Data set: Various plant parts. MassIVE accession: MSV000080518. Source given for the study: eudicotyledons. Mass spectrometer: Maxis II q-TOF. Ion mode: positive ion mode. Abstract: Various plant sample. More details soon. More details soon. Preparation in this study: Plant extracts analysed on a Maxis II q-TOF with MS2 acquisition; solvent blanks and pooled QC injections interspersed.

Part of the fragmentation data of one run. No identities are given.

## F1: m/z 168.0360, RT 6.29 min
151.010 <1.00>
168.037 <0.55>
109.062 <0.24>
82.026 <0.23>
107.085 <0.17>
126.087 <0.17>
151.073 <0.16>
153.013 <0.11>
152.070 <0.10>
152.097 <0.10>
110.044 <0.09>
126.069 <0.09>
151.099 <0.09>
109.079 <0.08>
146.021 <0.08>
125.087 <0.07>
123.114 <0.07>
152.021 <0.07>

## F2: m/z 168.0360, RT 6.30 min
151.012 <1.00>
168.037 <0.94>
151.100 <0.32>
125.089 <0.23>
82.041 <0.12>
109.054 <0.12>
151.148 <0.10>
107.048 <0.10>
111.054 <0.09>
151.040 <0.09>
133.101 <0.09>
97.076 <0.08>
151.197 <0.06>
152.090 <0.05>
153.112 <0.04>
109.967 <0.03>

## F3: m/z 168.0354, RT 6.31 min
151.012 <1.00>
168.038 <0.23>
126.076 <0.18>
133.085 <0.08>
140.110 <0.08>
151.092 <0.08>
151.050 <0.08>
111.043 <0.07>
109.079 <0.07>
124.077 <0.07>
125.073 <0.07>
150.106 <0.06>
154.030 <0.06>
152.954 <0.05>
150.086 <0.05>
109.000 <0.05>
127.055 <0.03>

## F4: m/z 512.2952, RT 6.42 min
295.169 <1.00>
395.222 <0.73>
83.052 <0.49>
296.172 <0.21>
396.225 <0.21>
313.181 <0.21>
267.173 <0.16>
495.274 <0.11>
215.106 <0.08>
239.143 <0.08>
277.158 <0.07>
512.299 <0.05>
314.183 <0.05>
253.121 <0.05>
225.127 <0.04>
496.278 <0.04>
189.089 <0.04>
297.171 <0.04>

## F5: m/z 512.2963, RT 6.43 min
295.169 <1.00>
395.221 <0.75>
83.051 <0.61>
296.172 <0.24>
396.226 <0.22>
313.178 <0.20>
267.173 <0.18>
495.273 <0.15>
239.143 <0.09>
277.159 <0.08>
215.107 <0.08>
225.129 <0.06>
314.182 <0.06>
496.279 <0.05>
512.296 <0.05>
397.227 <0.04>
315.159 <0.04>
84.054 <0.04>

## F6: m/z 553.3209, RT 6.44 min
495.346 <1.00>
295.168 <0.79>
395.219 <0.65>
83.053 <0.51>
553.320 <0.40>
477.327 <0.26>
296.173 <0.22>
313.179 <0.19>
496.350 <0.14>
298.182 <0.12>
161.135 <0.12>
277.158 <0.12>
204.074 <0.11>
493.316 <0.11>
494.338 <0.10>
211.113 <0.10>
467.249 <0.10>
83.074 <0.08>

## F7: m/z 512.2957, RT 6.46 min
295.169 <1.00>
395.221 <0.69>
83.051 <0.56>
296.170 <0.25>
396.224 <0.23>
313.178 <0.21>
267.174 <0.16>
495.274 <0.14>
215.106 <0.09>
277.156 <0.09>
239.142 <0.09>
225.125 <0.07>
253.119 <0.06>
314.181 <0.05>
285.185 <0.04>
203.105 <0.04>
189.091 <0.04>
84.054 <0.04>

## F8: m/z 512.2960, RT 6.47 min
295.169 <1.00>
395.221 <0.70>
83.052 <0.51>
313.178 <0.24>
296.172 <0.20>
396.225 <0.17>
495.276 <0.12>
267.172 <0.12>
277.158 <0.08>
215.105 <0.08>
239.140 <0.07>
225.127 <0.06>
203.106 <0.05>
297.177 <0.04>
512.302 <0.04>
496.279 <0.04>
314.187 <0.04>
253.122 <0.03>

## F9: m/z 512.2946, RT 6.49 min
295.168 <1.00>
395.222 <0.79>
83.052 <0.57>
296.171 <0.24>
313.180 <0.22>
396.223 <0.20>
267.172 <0.19>
495.272 <0.13>
239.144 <0.09>
277.158 <0.07>
215.107 <0.06>
314.184 <0.06>
297.178 <0.06>
225.126 <0.05>
397.230 <0.04>
203.106 <0.04>
496.275 <0.04>
497.295 <0.04>

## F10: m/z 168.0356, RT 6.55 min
151.011 <1.00>
168.036 <0.87>
151.096 <0.78>
127.075 <0.21>
152.020 <0.17>
108.047 <0.16>
141.133 <0.15>
109.079 <0.14>
142.065 <0.14>
150.938 <0.13>
107.029 <0.12>
126.092 <0.12>
89.060 <0.11>
108.080 <0.11>
139.089 <0.10>
150.096 <0.10>
142.974 <0.10>
121.025 <0.09>

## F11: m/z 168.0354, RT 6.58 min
151.011 <1.00>
168.039 <0.35>
109.065 <0.21>
151.101 <0.18>
125.083 <0.15>
150.064 <0.09>
83.088 <0.06>
107.085 <0.06>
111.049 <0.06>
124.089 <0.05>

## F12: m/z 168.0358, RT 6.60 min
151.012 <1.00>
168.040 <0.76>
125.086 <0.73>
151.091 <0.29>
152.000 <0.16>
89.070 <0.14>
107.080 <0.14>
152.026 <0.14>
123.090 <0.13>
109.004 <0.13>
126.112 <0.12>
126.076 <0.12>
87.070 <0.11>
121.087 <0.11>
133.101 <0.09>
127.076 <0.09>
74.882 <0.09>
150.062 <0.08>

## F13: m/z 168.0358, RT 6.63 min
151.011 <1.00>
168.036 <0.44>
125.091 <0.19>
151.098 <0.14>
124.086 <0.09>
123.083 <0.09>
134.836 <0.08>
109.074 <0.07>
107.039 <0.07>
152.009 <0.07>
109.037 <0.06>
149.017 <0.06>
109.060 <0.06>
77.911 <0.05>
150.020 <0.05>
82.992 <0.04>
126.071 <0.03>
87.061 <0.02>

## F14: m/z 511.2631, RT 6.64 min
263.141 <1.00>
363.192 <0.97>
451.247 <0.58>
281.152 <0.43>
211.110 <0.33>
323.162 <0.30>
452.251 <0.30>
364.195 <0.27>
264.148 <0.23>
423.208 <0.13>
221.134 <0.11>
107.086 <0.09>
239.143 <0.09>
83.052 <0.09>
511.255 <0.08>
458.365 <0.08>
245.117 <0.07>
495.353 <0.07>

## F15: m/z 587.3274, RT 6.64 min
587.325 <1.00>
509.283 <0.41>
162.031 <0.39>
467.230 <0.27>
323.168 <0.26>
468.249 <0.23>
281.149 <0.22>
147.084 <0.20>
123.081 <0.20>
263.142 <0.20>
287.343 <0.19>
80.949 <0.18>
143.078 <0.18>
147.115 <0.18>
474.198 <0.17>
139.077 <0.17>
248.148 <0.17>
259.117 <0.17>

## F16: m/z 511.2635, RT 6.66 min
263.141 <1.00>
363.194 <0.69>
451.245 <0.67>
323.164 <0.49>
281.152 <0.36>
364.197 <0.34>
211.107 <0.32>
264.146 <0.22>
452.248 <0.19>
423.212 <0.16>
351.192 <0.14>
263.172 <0.12>
282.155 <0.11>
212.110 <0.10>
83.052 <0.10>
173.092 <0.07>
227.110 <0.07>
363.242 <0.07>

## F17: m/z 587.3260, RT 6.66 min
587.328 <1.00>
263.142 <0.27>
311.160 <0.23>
211.106 <0.19>
223.108 <0.17>
396.235 <0.15>
281.151 <0.14>
85.104 <0.11>
152.060 <0.11>
140.086 <0.10>
367.265 <0.10>
237.138 <0.09>
421.424 <0.09>
83.050 <0.09>
292.096 <0.09>
193.933 <0.09>
290.946 <0.08>
193.095 <0.08>

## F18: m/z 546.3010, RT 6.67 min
263.142 <1.00>
211.111 <0.93>
281.152 <0.93>
451.247 <0.83>
363.194 <0.71>
323.163 <0.43>
452.249 <0.26>
264.145 <0.22>
239.142 <0.22>
282.156 <0.20>
364.197 <0.20>
212.114 <0.15>
423.215 <0.13>
511.267 <0.12>
173.095 <0.12>
83.051 <0.11>
381.203 <0.10>
324.166 <0.10>

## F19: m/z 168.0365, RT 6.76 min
151.013 <1.00>
168.035 <0.37>
125.085 <0.28>
150.063 <0.17>
127.116 <0.16>
151.096 <0.15>
150.935 <0.11>
152.016 <0.10>
132.083 <0.09>
109.074 <0.08>
82.026 <0.06>
89.060 <0.04>

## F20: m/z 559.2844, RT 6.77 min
145.065 <1.00>
297.146 <0.52>
139.075 <0.34>
311.161 <0.27>
329.172 <0.22>
279.136 <0.20>
251.141 <0.20>
298.148 <0.13>
83.050 <0.11>
269.155 <0.10>
459.234 <0.10>
357.167 <0.09>
312.170 <0.09>
139.039 <0.08>
367.183 <0.07>
293.150 <0.07>
146.068 <0.07>
280.148 <0.07>

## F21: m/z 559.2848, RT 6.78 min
145.065 <1.00>
297.149 <0.54>
311.163 <0.28>
279.134 <0.24>
139.075 <0.20>
329.174 <0.16>
269.150 <0.12>
139.040 <0.11>
459.242 <0.10>
251.144 <0.10>
146.070 <0.10>
83.053 <0.09>
298.153 <0.08>
371.185 <0.07>
312.165 <0.07>
255.138 <0.07>
237.125 <0.06>
223.109 <0.06>

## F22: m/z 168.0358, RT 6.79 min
151.013 <1.00>
168.038 <0.66>
151.099 <0.30>
125.085 <0.26>
124.087 <0.20>
150.069 <0.19>
139.100 <0.14>
102.972 <0.13>
133.083 <0.12>
150.101 <0.11>
109.016 <0.11>
107.052 <0.11>
127.073 <0.10>
123.083 <0.10>
108.062 <0.10>
133.062 <0.09>
82.046 <0.09>
111.047 <0.08>

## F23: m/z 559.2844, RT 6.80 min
145.065 <1.00>
297.149 <0.67>
139.075 <0.35>
279.137 <0.28>
311.161 <0.27>
329.174 <0.21>
251.142 <0.17>
269.154 <0.17>
298.152 <0.17>
83.050 <0.16>
139.039 <0.15>
459.231 <0.12>
283.166 <0.11>
146.068 <0.11>
559.292 <0.10>
371.185 <0.09>
397.198 <0.08>
339.158 <0.08>

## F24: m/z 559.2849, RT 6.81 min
145.064 <1.00>
297.147 <0.59>
311.163 <0.38>
279.137 <0.26>
139.075 <0.23>
329.178 <0.20>
139.038 <0.19>
397.194 <0.14>
251.139 <0.14>
269.150 <0.10>
83.053 <0.10>
146.070 <0.09>
270.156 <0.09>
271.135 <0.08>
298.151 <0.08>
293.151 <0.08>
497.355 <0.07>
175.119 <0.07>

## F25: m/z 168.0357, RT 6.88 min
151.012 <1.00>
168.037 <0.54>
151.076 <0.21>
82.030 <0.18>
109.065 <0.15>
150.063 <0.15>
151.093 <0.12>
133.086 <0.09>
109.081 <0.09>
152.012 <0.08>
128.046 <0.08>
108.083 <0.08>
122.088 <0.08>
149.019 <0.08>
99.054 <0.07>
126.078 <0.07>
89.075 <0.06>
139.164 <0.06>

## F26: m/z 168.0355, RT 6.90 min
151.010 <1.00>
168.036 <0.36>
125.087 <0.15>
151.094 <0.13>
151.074 <0.12>
109.002 <0.11>
150.067 <0.10>
82.044 <0.08>
152.009 <0.07>
142.120 <0.07>
111.060 <0.06>
161.999 <0.06>
106.065 <0.06>
111.081 <0.06>
121.095 <0.06>
125.069 <0.05>
125.976 <0.05>
133.065 <0.05>

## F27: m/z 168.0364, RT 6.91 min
151.012 <1.00>
168.039 <0.75>
150.065 <0.21>
109.005 <0.16>
124.091 <0.14>
149.019 <0.11>
109.058 <0.11>
141.103 <0.11>
89.060 <0.09>
125.091 <0.08>
125.069 <0.07>
111.054 <0.07>
148.963 <0.07>
166.095 <0.07>
107.060 <0.06>
133.104 <0.06>
122.871 <0.06>
104.131 <0.06>

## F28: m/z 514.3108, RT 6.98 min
297.183 <1.00>
397.237 <0.83>
83.052 <0.45>
298.187 <0.26>
398.241 <0.18>
514.315 <0.13>
269.189 <0.13>
241.159 <0.12>
255.137 <0.12>
227.140 <0.11>
279.172 <0.09>
453.334 <0.06>
295.168 <0.05>
269.152 <0.05>
255.172 <0.05>
313.178 <0.05>
296.179 <0.04>
256.139 <0.04>

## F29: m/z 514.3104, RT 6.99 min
297.184 <1.00>
397.238 <0.68>
83.051 <0.39>
298.187 <0.24>
398.238 <0.23>
255.136 <0.15>
269.191 <0.14>
514.317 <0.09>
295.164 <0.08>
241.155 <0.08>
227.144 <0.07>
279.175 <0.05>
313.180 <0.05>
453.334 <0.04>
269.152 <0.04>
255.172 <0.04>
257.154 <0.03>
270.190 <0.03>

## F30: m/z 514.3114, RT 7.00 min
297.185 <1.00>
397.236 <0.71>
83.052 <0.39>
398.240 <0.21>
298.187 <0.21>
269.188 <0.17>
255.139 <0.13>
295.169 <0.11>
514.317 <0.11>
227.143 <0.09>
279.174 <0.08>
269.154 <0.06>
241.158 <0.06>
313.180 <0.05>
453.337 <0.05>
215.106 <0.05>
512.368 <0.05>
512.356 <0.04>

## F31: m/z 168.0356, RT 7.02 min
151.010 <1.00>
168.037 <0.74>
151.096 <0.17>
150.059 <0.10>
91.066 <0.07>
111.965 <0.07>
125.118 <0.07>
126.098 <0.07>
108.998 <0.07>
125.082 <0.06>
150.011 <0.06>
152.085 <0.06>
109.064 <0.06>
123.083 <0.06>
87.972 <0.05>
124.091 <0.05>
108.043 <0.05>
139.051 <0.05>

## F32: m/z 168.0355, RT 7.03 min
151.012 <1.00>
168.034 <0.32>
109.002 <0.16>
109.068 <0.13>
151.099 <0.10>
152.009 <0.07>
80.056 <0.07>
125.107 <0.07>
133.094 <0.05>
152.097 <0.05>
82.030 <0.05>
92.897 <0.04>
151.074 <0.04>
124.086 <0.04>

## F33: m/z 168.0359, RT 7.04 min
151.010 <1.00>
168.037 <0.74>
84.959 <0.20>
151.054 <0.20>
151.084 <0.18>
125.089 <0.18>
127.071 <0.18>
150.062 <0.16>
81.069 <0.12>
82.028 <0.11>
134.914 <0.10>
110.061 <0.10>
123.085 <0.10>
86.042 <0.09>
152.080 <0.09>
124.086 <0.09>
109.062 <0.08>
138.945 <0.08>

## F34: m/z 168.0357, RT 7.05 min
168.038 <1.00>
151.009 <0.66>
151.095 <0.26>
109.065 <0.25>
133.089 <0.20>
152.019 <0.18>
125.080 <0.18>
155.078 <0.11>
137.061 <0.10>
141.053 <0.10>
126.085 <0.09>
151.035 <0.09>
150.101 <0.08>
109.002 <0.08>
98.079 <0.08>
109.101 <0.07>
151.125 <0.07>
138.075 <0.07>

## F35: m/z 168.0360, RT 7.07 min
151.010 <1.00>
168.036 <0.90>
125.087 <0.37>
109.068 <0.22>
124.096 <0.17>
150.064 <0.17>
152.014 <0.16>
125.065 <0.16>
151.094 <0.14>
126.069 <0.10>
150.103 <0.09>
123.076 <0.09>
82.028 <0.08>
110.100 <0.08>
148.818 <0.07>
152.063 <0.07>

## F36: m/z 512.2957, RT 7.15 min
295.169 <1.00>
395.220 <0.53>
83.051 <0.47>
495.274 <0.34>
267.173 <0.26>
313.180 <0.24>
296.172 <0.19>
396.222 <0.18>
353.174 <0.13>
496.280 <0.12>
239.142 <0.09>
297.179 <0.07>
211.149 <0.07>
397.235 <0.06>
341.177 <0.05>
268.179 <0.05>
314.181 <0.05>
239.171 <0.03>

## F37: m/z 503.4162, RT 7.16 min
427.356 <1.00>
399.362 <0.37>
445.368 <0.34>
409.344 <0.22>
428.358 <0.21>
191.143 <0.16>
165.127 <0.13>
381.355 <0.09>
400.366 <0.09>
161.132 <0.08>
147.118 <0.07>
175.143 <0.06>
446.367 <0.05>
281.151 <0.05>
149.133 <0.04>
191.183 <0.03>
305.249 <0.03>
410.356 <0.03>

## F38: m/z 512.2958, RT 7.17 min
295.168 <1.00>
395.220 <0.60>
83.051 <0.35>
495.273 <0.34>
267.173 <0.28>
296.172 <0.23>
396.224 <0.19>
313.179 <0.15>
496.278 <0.13>
353.173 <0.10>
239.141 <0.08>
268.178 <0.06>
211.149 <0.05>
297.178 <0.05>
341.174 <0.04>
397.235 <0.03>
239.177 <0.03>
395.271 <0.03>

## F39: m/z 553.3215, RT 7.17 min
295.168 <1.00>
267.171 <0.49>
83.051 <0.35>
395.226 <0.28>
211.144 <0.12>
495.272 <0.10>
296.173 <0.09>
341.173 <0.08>
268.178 <0.07>
468.348 <0.06>
239.178 <0.05>
434.242 <0.05>
305.161 <0.05>
123.123 <0.05>
367.211 <0.05>
495.351 <0.05>
135.081 <0.04>
313.181 <0.04>

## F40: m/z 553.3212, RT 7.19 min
295.168 <1.00>
267.172 <0.55>
395.219 <0.43>
495.274 <0.24>
83.051 <0.24>
313.177 <0.20>
296.172 <0.18>
211.144 <0.12>
239.177 <0.11>
341.174 <0.10>
267.209 <0.08>
495.347 <0.08>
135.118 <0.07>
353.172 <0.06>
268.173 <0.06>
396.214 <0.06>
285.182 <0.05>
191.107 <0.05>

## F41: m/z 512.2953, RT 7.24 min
295.169 <1.00>
395.221 <0.56>
495.275 <0.41>
83.051 <0.28>
267.176 <0.26>
313.180 <0.26>
296.170 <0.23>
396.226 <0.20>
496.278 <0.12>
353.174 <0.08>
397.230 <0.07>
497.284 <0.06>
239.143 <0.05>
211.147 <0.05>
163.071 <0.05>
341.172 <0.05>
268.180 <0.04>
413.236 <0.04>

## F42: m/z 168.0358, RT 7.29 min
151.012 <1.00>
168.036 <0.40>
126.069 <0.23>
123.949 <0.10>
111.068 <0.10>
125.080 <0.10>
123.092 <0.09>
152.016 <0.09>
151.096 <0.09>
107.060 <0.08>
109.066 <0.08>
152.065 <0.08>
124.084 <0.08>
151.052 <0.08>
81.071 <0.07>
110.006 <0.07>
152.109 <0.05>
133.081 <0.04>

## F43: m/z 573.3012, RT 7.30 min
145.064 <1.00>
297.148 <0.48>
139.076 <0.36>
297.184 <0.29>
457.255 <0.27>
357.207 <0.27>
315.193 <0.23>
279.136 <0.21>
83.051 <0.17>
146.068 <0.16>
325.178 <0.15>
153.052 <0.11>
223.109 <0.11>
343.192 <0.10>
251.143 <0.10>
298.150 <0.09>
473.254 <0.09>
385.199 <0.08>

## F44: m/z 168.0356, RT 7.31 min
151.011 <1.00>
168.039 <0.41>
151.092 <0.22>
109.064 <0.19>
109.000 <0.17>
89.061 <0.12>
125.093 <0.11>
108.041 <0.08>
124.093 <0.07>
150.064 <0.06>
107.060 <0.06>
152.028 <0.06>
149.974 <0.05>
126.074 <0.05>
141.058 <0.05>
151.069 <0.05>
122.068 <0.04>

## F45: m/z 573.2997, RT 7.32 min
145.064 <1.00>
297.148 <0.56>
297.185 <0.35>
457.255 <0.33>
139.075 <0.32>
357.206 <0.30>
83.051 <0.27>
279.137 <0.26>
325.178 <0.22>
315.194 <0.19>
343.188 <0.13>
153.053 <0.13>
146.068 <0.12>
473.254 <0.12>
223.108 <0.11>
298.150 <0.09>
251.139 <0.09>
513.284 <0.08>

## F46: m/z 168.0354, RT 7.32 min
151.010 <1.00>
168.038 <0.36>
151.098 <0.12>
125.094 <0.11>
109.002 <0.10>
151.071 <0.10>
152.008 <0.08>
108.086 <0.06>
125.071 <0.06>
146.030 <0.05>
89.115 <0.05>
144.003 <0.05>
126.074 <0.04>
111.039 <0.04>
139.114 <0.04>
124.086 <0.04>

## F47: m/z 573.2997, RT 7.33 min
145.064 <1.00>
297.148 <0.54>
457.257 <0.44>
297.182 <0.42>
357.204 <0.37>
139.075 <0.30>
315.196 <0.27>
279.136 <0.25>
83.051 <0.25>
325.176 <0.20>
343.191 <0.16>
153.053 <0.13>
298.149 <0.10>
146.068 <0.10>
223.109 <0.10>
458.263 <0.10>
473.252 <0.09>
358.207 <0.07>

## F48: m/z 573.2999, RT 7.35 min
145.065 <1.00>
457.258 <0.59>
297.149 <0.56>
297.183 <0.54>
357.205 <0.49>
315.194 <0.45>
139.075 <0.36>
83.051 <0.34>
279.136 <0.23>
325.177 <0.23>
458.262 <0.15>
343.188 <0.14>
146.068 <0.13>
153.055 <0.12>
298.188 <0.12>
358.207 <0.11>
298.151 <0.11>
473.251 <0.10>

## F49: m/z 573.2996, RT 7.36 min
145.064 <1.00>
457.258 <0.80>
297.183 <0.66>
357.205 <0.65>
297.147 <0.56>
315.193 <0.52>
83.052 <0.35>
139.075 <0.31>
279.138 <0.25>
458.260 <0.20>
325.178 <0.19>
358.206 <0.15>
343.192 <0.14>
316.198 <0.13>
298.186 <0.12>
473.253 <0.11>
298.152 <0.10>
397.240 <0.10>

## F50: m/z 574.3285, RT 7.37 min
457.258 <1.00>
145.065 <0.87>
297.184 <0.86>
357.206 <0.84>
315.194 <0.50>
83.051 <0.49>
297.148 <0.35>
458.265 <0.23>
298.187 <0.21>
139.074 <0.21>
279.136 <0.21>
358.210 <0.20>
325.177 <0.15>
316.199 <0.15>
343.192 <0.12>
298.152 <0.12>
397.237 <0.12>
146.067 <0.10>

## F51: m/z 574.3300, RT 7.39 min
357.205 <1.00>
297.184 <0.92>
457.256 <0.92>
315.194 <0.65>
145.065 <0.57>
83.051 <0.36>
297.147 <0.30>
298.184 <0.21>
458.257 <0.21>
279.134 <0.20>
358.203 <0.18>
293.155 <0.15>
397.234 <0.14>
139.075 <0.12>
239.146 <0.12>
269.187 <0.11>
251.142 <0.11>
316.195 <0.10>

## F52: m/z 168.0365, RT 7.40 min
151.011 <1.00>
168.039 <0.45>
125.083 <0.41>
151.094 <0.30>
109.001 <0.15>
89.064 <0.12>
84.961 <0.10>
126.065 <0.09>
152.104 <0.09>
150.098 <0.08>
141.017 <0.08>
127.087 <0.08>
82.026 <0.08>
88.039 <0.07>
124.090 <0.06>
152.014 <0.05>
150.057 <0.05>

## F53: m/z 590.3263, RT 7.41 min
509.253 <1.00>
279.136 <0.48>
510.256 <0.30>
321.148 <0.24>
379.189 <0.18>
280.139 <0.11>
297.145 <0.09>
339.155 <0.07>
83.051 <0.06>
322.154 <0.06>
421.198 <0.06>
467.245 <0.05>
361.180 <0.05>
251.141 <0.05>
511.256 <0.05>
380.193 <0.05>
333.183 <0.05>
261.127 <0.05>

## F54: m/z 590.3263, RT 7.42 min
509.254 <1.00>
279.137 <0.48>
510.253 <0.30>
321.148 <0.27>
379.189 <0.15>
280.139 <0.10>
83.051 <0.10>
361.174 <0.10>
297.145 <0.09>
339.157 <0.09>
467.241 <0.07>
511.253 <0.05>
251.141 <0.04>
322.149 <0.04>
421.200 <0.04>
237.126 <0.04>
351.192 <0.04>
409.197 <0.03>

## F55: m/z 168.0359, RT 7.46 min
151.012 <1.00>
168.038 <0.70>
125.091 <0.41>
152.009 <0.17>
150.058 <0.16>
151.090 <0.14>
109.027 <0.13>
82.026 <0.12>
97.078 <0.10>
123.092 <0.10>
162.008 <0.09>
111.041 <0.09>
126.065 <0.08>
127.051 <0.08>
139.082 <0.08>
104.117 <0.08>
150.106 <0.08>
125.949 <0.08>

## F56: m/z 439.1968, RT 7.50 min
439.201 <1.00>
416.187 <0.27>
418.183 <0.13>
417.191 <0.05>
423.365 <0.04>
304.058 <0.03>
107.083 <0.01>
306.053 <0.01>
208.092 <0.01>
203.143 <0.01>
109.106 <0.01>
421.339 <0.01>
167.067 <0.01>
419.187 <0.01>
125.128 <0.01>
274.002 <0.01>
239.156 <0.01>
333.872 <0.01>

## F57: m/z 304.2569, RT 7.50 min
304.259 <1.00>
113.061 <0.10>
111.117 <0.06>
202.950 <0.05>
259.245 <0.04>
91.058 <0.04>
244.957 <0.04>
244.073 <0.04>
146.102 <0.04>
194.044 <0.04>
125.029 <0.04>
107.967 <0.03>
201.983 <0.03>
269.135 <0.03>
164.926 <0.03>
179.111 <0.03>
161.114 <0.03>
224.965 <0.03>

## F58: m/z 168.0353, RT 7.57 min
151.012 <1.00>
168.037 <0.70>
150.063 <0.31>
125.098 <0.27>
152.017 <0.16>
151.105 <0.15>
109.003 <0.14>
126.065 <0.13>
99.011 <0.11>
85.077 <0.11>
152.078 <0.09>
82.026 <0.09>
151.045 <0.08>
109.079 <0.08>
110.007 <0.08>
152.100 <0.07>
111.047 <0.07>
151.074 <0.06>

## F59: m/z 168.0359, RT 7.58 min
151.011 <1.00>
168.036 <0.42>
151.096 <0.19>
82.026 <0.13>
125.083 <0.12>
124.087 <0.12>
125.100 <0.09>
152.095 <0.08>
150.069 <0.08>
109.000 <0.07>
141.098 <0.06>
139.091 <0.06>
84.069 <0.06>
111.047 <0.06>
109.062 <0.06>
123.090 <0.06>
84.957 <0.05>

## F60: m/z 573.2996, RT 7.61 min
145.065 <1.00>
297.149 <0.50>
139.074 <0.27>
343.188 <0.23>
325.178 <0.23>
279.135 <0.16>
367.186 <0.13>
153.052 <0.12>
223.106 <0.10>
573.304 <0.09>
83.052 <0.09>
467.242 <0.08>
159.079 <0.08>
326.183 <0.07>
298.149 <0.07>
146.070 <0.07>
298.157 <0.07>
280.143 <0.07>

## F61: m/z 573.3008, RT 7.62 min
145.065 <1.00>
297.147 <0.67>
139.075 <0.51>
279.135 <0.32>
325.179 <0.29>
146.067 <0.15>
153.052 <0.15>
83.051 <0.14>
223.108 <0.13>
385.195 <0.13>
343.190 <0.13>
473.261 <0.12>
298.150 <0.12>
344.197 <0.11>
251.141 <0.10>
217.082 <0.10>
573.301 <0.09>
357.166 <0.09>

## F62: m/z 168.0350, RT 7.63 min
151.012 <1.00>
125.082 <0.21>
150.069 <0.16>
126.076 <0.14>
109.081 <0.13>
89.059 <0.12>
149.067 <0.09>
151.068 <0.09>
107.041 <0.08>
111.081 <0.07>
84.047 <0.06>
124.091 <0.06>
152.004 <0.06>
83.962 <0.06>
127.008 <0.05>
153.102 <0.05>
125.038 <0.05>
109.004 <0.04>

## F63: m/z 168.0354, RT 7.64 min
168.035 <1.00>
151.011 <0.86>
151.092 <0.54>
109.001 <0.28>
125.089 <0.21>
124.089 <0.19>
107.091 <0.13>
151.040 <0.13>
158.115 <0.12>
126.060 <0.11>
107.052 <0.10>
150.062 <0.10>
125.071 <0.09>
149.099 <0.08>
139.084 <0.07>
89.058 <0.06>
129.069 <0.06>
152.974 <0.04>

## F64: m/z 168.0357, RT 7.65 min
151.011 <1.00>
168.037 <0.39>
109.066 <0.20>
151.100 <0.19>
125.094 <0.18>
150.068 <0.14>
125.107 <0.14>
151.060 <0.08>
131.930 <0.08>
127.040 <0.07>
152.009 <0.07>
110.077 <0.07>
133.083 <0.07>
99.125 <0.06>
121.065 <0.06>
109.002 <0.06>
149.029 <0.06>
162.870 <0.06>

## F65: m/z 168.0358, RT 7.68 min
151.011 <1.00>
168.038 <0.78>
125.080 <0.18>
133.086 <0.14>
150.053 <0.13>
151.093 <0.11>
151.048 <0.11>
107.085 <0.09>
148.973 <0.09>
95.087 <0.07>
150.101 <0.07>
107.035 <0.07>
124.091 <0.07>
127.044 <0.07>
109.064 <0.06>
139.112 <0.06>
152.029 <0.06>
116.153 <0.06>

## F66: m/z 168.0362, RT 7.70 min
151.012 <1.00>
125.080 <0.21>
82.046 <0.09>
124.085 <0.08>
91.056 <0.07>
102.970 <0.07>
82.028 <0.06>
110.005 <0.06>
123.081 <0.05>
140.101 <0.05>
123.103 <0.05>
98.062 <0.05>
108.998 <0.05>
77.990 <0.04>
140.978 <0.04>
126.087 <0.04>
127.011 <0.04>
152.004 <0.04>

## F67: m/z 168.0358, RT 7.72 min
151.012 <1.00>
168.037 <0.45>
151.094 <0.13>
151.063 <0.09>
126.074 <0.08>
110.061 <0.07>
107.089 <0.06>
126.056 <0.06>
124.088 <0.05>
109.079 <0.05>
133.085 <0.05>
153.065 <0.05>
108.080 <0.05>
122.084 <0.04>

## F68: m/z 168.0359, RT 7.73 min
151.011 <1.00>
125.086 <0.72>
151.096 <0.53>
85.045 <0.31>
108.996 <0.28>
150.984 <0.19>
152.100 <0.16>
126.067 <0.15>
150.074 <0.15>
124.086 <0.15>
123.083 <0.14>
148.053 <0.14>
151.131 <0.14>
151.959 <0.14>
111.047 <0.13>
89.075 <0.12>
102.060 <0.12>
150.108 <0.11>

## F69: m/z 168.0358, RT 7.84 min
151.009 <1.00>
168.035 <0.80>
126.086 <0.25>
82.026 <0.22>
150.062 <0.21>
109.079 <0.17>
125.091 <0.15>
109.064 <0.15>
84.040 <0.14>
108.081 <0.13>
149.119 <0.12>
152.034 <0.12>
123.083 <0.11>
152.017 <0.11>
150.150 <0.11>
128.039 <0.06>

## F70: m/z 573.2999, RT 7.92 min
457.259 <1.00>
397.237 <0.76>
145.065 <0.61>
297.149 <0.36>
83.052 <0.34>
297.184 <0.32>
458.262 <0.20>
139.076 <0.19>
255.173 <0.18>
279.137 <0.16>
398.241 <0.15>
325.178 <0.10>
146.068 <0.10>
279.176 <0.09>
343.188 <0.09>
251.142 <0.07>
223.112 <0.07>
253.158 <0.07>

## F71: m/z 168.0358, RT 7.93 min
151.013 <1.00>
125.083 <0.16>
152.081 <0.11>
82.030 <0.10>
109.064 <0.07>
151.045 <0.06>
126.069 <0.06>
79.053 <0.06>
133.101 <0.06>
70.052 <0.05>
82.891 <0.05>
126.105 <0.04>
151.128 <0.03>

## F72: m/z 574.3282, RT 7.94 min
457.258 <1.00>
397.236 <0.76>
145.065 <0.62>
458.262 <0.33>
297.148 <0.33>
297.184 <0.31>
255.173 <0.26>
83.051 <0.24>
139.076 <0.23>
398.242 <0.21>
279.137 <0.17>
279.171 <0.12>
298.185 <0.11>
325.179 <0.10>
146.069 <0.09>
459.268 <0.09>
343.191 <0.09>
315.197 <0.08>

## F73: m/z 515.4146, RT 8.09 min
313.179 <1.00>
295.169 <0.95>
439.361 <0.80>
515.417 <0.73>
441.370 <0.39>
397.234 <0.29>
497.288 <0.29>
513.355 <0.26>
440.363 <0.24>
498.299 <0.23>
314.178 <0.23>
296.175 <0.20>
151.118 <0.17>
414.231 <0.14>
442.373 <0.14>
267.173 <0.14>
147.115 <0.14>
398.239 <0.14>

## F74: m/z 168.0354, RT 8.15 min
151.014 <1.00>
125.085 <0.22>
151.098 <0.20>
95.062 <0.07>
152.003 <0.07>
149.019 <0.07>
125.056 <0.06>
109.073 <0.06>
98.077 <0.06>
109.000 <0.06>
152.078 <0.06>
126.054 <0.05>
70.893 <0.05>
149.092 <0.05>
150.106 <0.04>
128.048 <0.03>
103.906 <0.03>
